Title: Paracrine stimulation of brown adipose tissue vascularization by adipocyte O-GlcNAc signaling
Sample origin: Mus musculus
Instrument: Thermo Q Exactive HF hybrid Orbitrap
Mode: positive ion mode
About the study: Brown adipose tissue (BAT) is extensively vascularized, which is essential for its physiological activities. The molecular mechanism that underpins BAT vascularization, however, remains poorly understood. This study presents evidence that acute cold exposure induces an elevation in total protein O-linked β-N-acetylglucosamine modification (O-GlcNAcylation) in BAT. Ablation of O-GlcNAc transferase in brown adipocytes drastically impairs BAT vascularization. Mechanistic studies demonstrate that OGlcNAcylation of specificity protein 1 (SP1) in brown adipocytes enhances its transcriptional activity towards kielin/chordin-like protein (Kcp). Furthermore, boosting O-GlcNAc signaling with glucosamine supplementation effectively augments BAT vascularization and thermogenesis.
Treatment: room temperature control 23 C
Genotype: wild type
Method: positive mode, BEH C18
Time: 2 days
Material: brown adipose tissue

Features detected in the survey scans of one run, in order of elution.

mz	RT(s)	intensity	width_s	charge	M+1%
93.055	41	1.3e6	3	-	-
385.129	41	1.2e6	2	-	-
148.133	41	1.1e6	3	-	-
136.062	41	1.1e6	2	-	-
187.108	41	1.1e6	2	-	-
141.066	41	1.1e6	2	-	-
166.086	41	9.7e5	2	-	-
260.124	41	8.7e5	2	-	-
239.021	41	8.2e5	5	-	-
245.113	41	7.9e5	2	-	-
135.115	41	7.8e5	2	-	-
222.097	41	7.4e5	3	-	-
223.142	41	7.2e5	2	-	-
161.092	41	7.2e5	2	-	-
270.110	41	7.1e5	2	-	-
127.039	41	7.0e5	7	-	-
138.053	41	7.0e5	3	-	-
80.050	41	6.9e5	3	-	-
355.110	41	6.7e5	2	-	-
233.150	41	6.6e5	2	-	-
192.057	41	6.5e5	2	-	-
117.068	41	6.3e5	2	-	-
457.169	41	6.3e5	2	-	-
215.049	41	6.3e5	3	-	-
252.078	41	5.9e5	2	-	-
276.119	41	5.3e5	3	-	-
146.081	41	5.1e5	3	-	-
219.098	41	5.1e5	2	-	-
205.988	41	4.9e5	5	-	-
98.060	41	4.6e5	2	-	-
224.128	41	4.3e5	2	-	-
192.106	41	4.2e5	2	-	-
120.014	41	4.0e5	3	-	-
117.066	41	3.9e5	2	-	-
278.124	41	3.9e5	2	-	-
308.091	41	3.7e5	2	-	-
216.627	41	3.7e5	2	-	-
128.071	41	3.4e5	3	-	-
186.077	41	3.3e5	5	-	-
258.145	41	3.2e5	3	-	-
241.022	41	3.1e5	3	-	-
128.512	41	3.0e5	5	-	-
332.145	41	2.9e5	2	-	-
167.118	41	4.3e6	2	-	-
176.128	41	4.1e6	3	1	7
193.068	41	2.8e6	2	-	-
262.129	41	2.7e6	3	1	12
324.059	41	2.6e6	3	1	9
245.077	41	2.0e6	3	-	-
248.149	41	1.9e6	3	-	-
138.043	41	1.8e6	5	-	-
175.108	41	1.5e6	2	-	-
212.059	41	1.3e6	3	-	-
268.104	41	1.3e6	3	-	-
194.118	41	1.2e6	3	1	17
263.088	41	1.1e6	3	-	-
170.066	41	1.1e6	2	-	-
284.099	41	1.1e6	3	-	-
326.030	41	1.0e6	6	-	-
206.139	41	1.0e6	2	-	-
284.126	41	9.6e5	2	-	-
144.102	41	9.6e5	4	-	-
189.124	41	9.5e5	3	-	-
213.124	41	9.3e5	2	-	-
241.155	41	9.3e5	3	-	-
148.097	41	9.1e5	3	-	-
188.116	41	8.9e5	4	-	-
380.131	41	8.6e5	2	-	-
181.108	41	7.8e5	2	-	-
205.064	41	7.4e5	2	-	-
141.102	41	6.8e5	2	-	-
221.059	41	6.4e5	3	-	-
124.053	41	6.2e5	2	-	-
192.087	41	5.8e5	3	-	-
130.098	41	5.3e5	2	-	-
161.131	41	5.1e5	2	-	-
177.993	41	4.8e5	2	-	-
209.060	41	4.6e5	5	-	-
273.084	41	4.5e5	3	-	-
226.155	41	4.4e5	2	-	-
449.074	41	4.4e5	3	-	-
268.052	41	4.1e5	2	-	-
277.103	41	4.1e5	2	-	-
271.989	41	4.1e5	5	-	-
155.082	41	4.0e5	3	-	-
321.202	41	4.0e5	3	-	-
158.118	41	3.9e5	3	-	-
210.089	41	3.6e5	3	-	-
145.966	41	3.4e5	6	-	-
249.072	41	3.2e5	6	-	-
400.158	41	3.1e5	3	-	-
164.023	41	3.0e5	5	-	-
283.033	41	2.9e5	4	-	-
243.101	42	2.4e6	3	-	-
159.028	42	2.2e6	3	-	-
270.981	42	1.7e6	5	-	-
73.084	42	1.5e6	3	-	-
199.047	42	1.1e6	5	-	-
254.125	42	1.0e6	2	-	-
267.059	42	9.6e5	5	-	-
229.155	42	6.3e5	5	-	-
291.070	42	6.1e5	5	-	-
250.129	42	5.4e5	3	-	-
220.133	42	3.9e5	4	-	-
370.092	42	3.7e5	2	-	-
206.103	42	3.7e5	2	-	-
307.122	42	1.5e6	3	-	-
344.134	42	4.1e5	4	-	-
318.120	43	1.4e6	4	1	14
218.139	43	1.2e6	3	-	-
307.096	43	1.2e6	3	-	-
210.960	43	9.8e5	8	-	-
208.134	43	4.8e5	3	-	-
260.197	43	4.7e5	4	-	-
220.968	43	2.9e5	5	-	-
152.054	43	3.3e6	5	1	6
140.068	43	2.9e6	3	1	6
147.044	43	1.6e6	4	-	-
119.049	43	1.5e6	4	-	-
91.054	43	6.7e5	4	-	-
189.037	43	5.5e5	6	-	-
95.049	43	4.6e5	4	-	-
278.055	43	3.9e5	4	-	-
275.073	43	3.8e5	2	-	-
204.064	43	3.6e5	3	-	-
136.498	43	3.2e5	2	-	-
218.544	43	3.2e5	3	-	-
183.079	43	3.0e5	3	-	-
104.053	44	3.8e6	4	1	4
73.065	44	1.2e6	6	-	-
312.111	44	8.3e5	4	-	-
151.058	44	5.7e5	4	-	-
154.038	44	5.1e5	6	-	-
172.041	44	3.7e5	4	-	-
122.097	44	3.6e5	4	-	-
110.035	44	3.1e5	6	-	-
191.972	45	2.5e6	7	-	-
192.980	45	2.3e6	6	-	-
154.044	45	1.8e6	6	1	7
307.044	45	8.9e5	6	1	12
194.980	45	7.1e5	6	-	-
262.165	45	6.6e5	3	-	-
286.097	45	3.4e5	3	-	-
175.002	45	3.6e6	6	1	6
159.028	45	3.1e6	5	1	7
163.018	45	3.9e5	6	-	-
182.985	46	1.4e6	4	-	-
295.066	46	8.9e5	7	-	-
110.009	46	3.3e5	10	-	-
125.986	47	8.7e5	10	-	-
98.962	47	4.8e5	10	-	-
125.039	47	4.7e5	8	-	-
139.963	47	3.8e5	10	-	-
158.998	47	3.5e5	9	-	-
90.526	47	3.0e5	7	-	-
113.964	47	2.3e6	9	-	-
182.985	47	1.6e6	6	-	-
184.986	47	1.4e6	9	1	6
97.969	47	1.0e6	10	-	-
145.955	47	4.3e5	10	-	-
326.108	48	1.5e6	4	1	12
116.972	48	5.9e5	10	-	-
290.087	48	4.1e5	4	-	-
308.098	48	3.9e5	4	-	-
348.090	48	3.6e5	3	-	-
128.987	48	3.0e5	8	-	-
96.961	49	1.3e6	9	-	-
159.969	49	1.2e6	9	-	-
260.053	49	3.6e5	4	-	-
128.951	50	3.0e6	8	-	-
114.972	50	1.6e6	9	1	3
126.972	50	1.3e6	10	1	4
142.967	50	1.2e6	9	-	-
178.071	50	1.2e6	4	1	7
190.988	50	9.2e5	6	-	-
310.113	50	8.8e5	15	1	12
140.962	50	4.9e5	8	-	-
144.982	50	3.3e5	8	-	-
173.978	50	3.2e5	8	-	-
170.982	51	8.6e5	9	-	-
149.003	51	3.0e5	11	-	-
98.984	51	1.1e6	3	-	-
158.962	51	7.2e5	6	-	-
131.951	51	5.2e5	10	-	-
161.970	51	3.7e5	9	-	-
274.092	51	3.0e5	8	-	-
163.977	52	1.8e6	9	-	-
84.960	52	1.1e6	10	-	-
149.961	52	8.8e5	8	-	-
244.093	52	3.8e5	3	-	-
121.008	52	3.4e5	12	-	-
277.103	52	3.8e5	3	-	-
335.074	53	5.9e5	4	1	11
203.139	53	4.0e5	6	-	-
313.948	53	3.5e5	3	-	-
193.930	53	1.2e6	9	-	-
224.949	53	1.2e6	7	-	-
157.011	53	5.8e5	4	-	-
238.928	53	5.0e5	8	-	-
215.948	53	4.2e5	9	-	-
